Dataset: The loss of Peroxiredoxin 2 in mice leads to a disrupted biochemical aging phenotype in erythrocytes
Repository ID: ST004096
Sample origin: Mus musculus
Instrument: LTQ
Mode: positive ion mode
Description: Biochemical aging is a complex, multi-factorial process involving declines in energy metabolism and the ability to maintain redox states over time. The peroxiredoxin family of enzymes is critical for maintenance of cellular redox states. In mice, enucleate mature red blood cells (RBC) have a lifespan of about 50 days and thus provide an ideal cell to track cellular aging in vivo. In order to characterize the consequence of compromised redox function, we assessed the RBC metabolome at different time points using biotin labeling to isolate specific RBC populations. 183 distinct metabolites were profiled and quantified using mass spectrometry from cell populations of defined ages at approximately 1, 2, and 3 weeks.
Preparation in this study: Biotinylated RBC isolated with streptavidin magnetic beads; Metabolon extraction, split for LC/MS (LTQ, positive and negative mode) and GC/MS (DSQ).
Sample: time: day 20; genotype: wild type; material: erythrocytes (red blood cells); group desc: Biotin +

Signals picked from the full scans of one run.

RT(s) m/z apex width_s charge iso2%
171 388.2 8.9e4 2 1 8
171 394.4 8.8e4 6 - -
171 218.1 2.7e4 11 - -
171 810.9 1.9e4 9 - -
171 805.1 1.6e4 7 - -
171 402.2 6.9e4 2 1 6
171 407.4 1.7e4 2 - -
172 411.3 5.3e4 4 - -
172 419.1 1.6e4 12 - -
173 312.1 1.2e4 2 - -
173 411.9 4.6e4 7 - -
173 121.1 4.3e4 11 - -
173 233.2 2.4e4 20 - -
173 333.1 1.2e4 2 - -
174 411.1 4.2e4 4 - -
174 274.1 1.2e4 4 - -
175 145.1 2.5e4 19 - -
175 162.0 2.7e4 11 - -
175 418.4 1.7e4 8 - -
176 364.8 5.5e4 2 1 -
176 347.1 2.2e4 2 - -
176 381.9 1.9e4 2 - -
176 348.1 1.5e4 3 - -
176 415.2 1.7e4 3 1 -
177 639.9 5.4e4 2 1 -
177 283.2 1.7e4 4 - -
177 427.9 1.7e4 1 - -
177 459.8 1.5e4 2 - -
177 379.8 1.5e4 3 - -
177 351.9 1.5e4 1 - -
177 639.5 8.3e4 2 1 -
177 637.7 6.3e4 2 - -
177 638.7 5.2e4 2 - -
177 266.0 3.0e4 2 - -
177 305.9 2.9e4 3 - -
177 374.7 2.7e4 2 1 -
177 376.9 2.7e4 2 - -
177 268.0 2.7e4 2 - -
177 426.0 2.1e4 4 1 -
177 345.7 2.0e4 3 - -
177 275.1 1.7e4 2 - -
177 412.9 1.6e4 6 - -
177 330.9 1.5e4 2 - -
177 387.5 1.4e4 2 - -
177 590.6 1.4e4 2 - -
177 276.1 1.3e4 2 - -
177 389.9 1.3e4 2 - -
177 429.9 1.3e4 2 - -
177 355.2 1.2e4 2 - -
177 413.8 1.2e4 3 - -
177 373.3 1.1e4 4 - -
178 303.9 3.2e4 2 - -
178 160.1 2.7e4 24 - -
178 318.0 2.3e4 3 - -
178 385.5 2.2e4 2 1 -
178 377.8 2.1e4 2 - -
178 277.2 1.6e4 2 - -
178 372.2 1.5e4 2 - -
178 314.0 1.2e4 7 - -
178 485.1 1.2e4 2 - -
178 318.1 1.8e4 2 - -
178 526.4 1.2e4 3 1 -
178 344.1 1.1e4 5 - -
179 216.1 2.6e4 13 - -
179 256.1 1.8e4 17 - -
179 805.4 1.3e4 5 - -
179 214.0 8.2e4 2 - -
179 432.2 7.8e4 2 1 7
179 219.1 3.7e4 3 - -
179 215.1 3.1e4 15 - -
179 232.1 2.4e4 7 - -
179 336.5 1.3e4 4 - -
180 142.1 8.1e4 2 - -
180 213.0 3.6e4 3 - -
180 284.1 1.3e4 9 - -
180 446.1 6.5e4 2 1 5
180 411.9 3.3e4 3 - -
181 279.1 3.4e4 36 - -
181 280.1 2.4e4 3 - -
181 278.2 1.5e4 16 - -
181 190.1 2.5e4 13 - -
181 359.2 1.7e4 2 - -
181 144.1 1.6e4 22 - -
181 360.2 1.4e4 2 - -
181 453.9 1.3e4 13 - -
181 274.0 1.1e4 9 - -
182 121.1 4.4e4 12 - -
182 259.9 1.7e4 11 - -
183 411.4 6.4e4 5 - -
183 378.7 1.2e4 3 - -
185 148.2 3.4e4 36 - -
185 408.7 1.6e4 3 - -
185 278.0 1.3e4 3 - -
185 411.9 3.1e4 4 - -
185 346.1 2.1e4 3 - -
185 347.2 1.3e4 3 - -
186 182.1 5.7e4 4 - -
186 561.1 6.3e4 3 1 -
186 416.2 3.0e4 2 - -
186 563.1 2.2e4 3 1 20
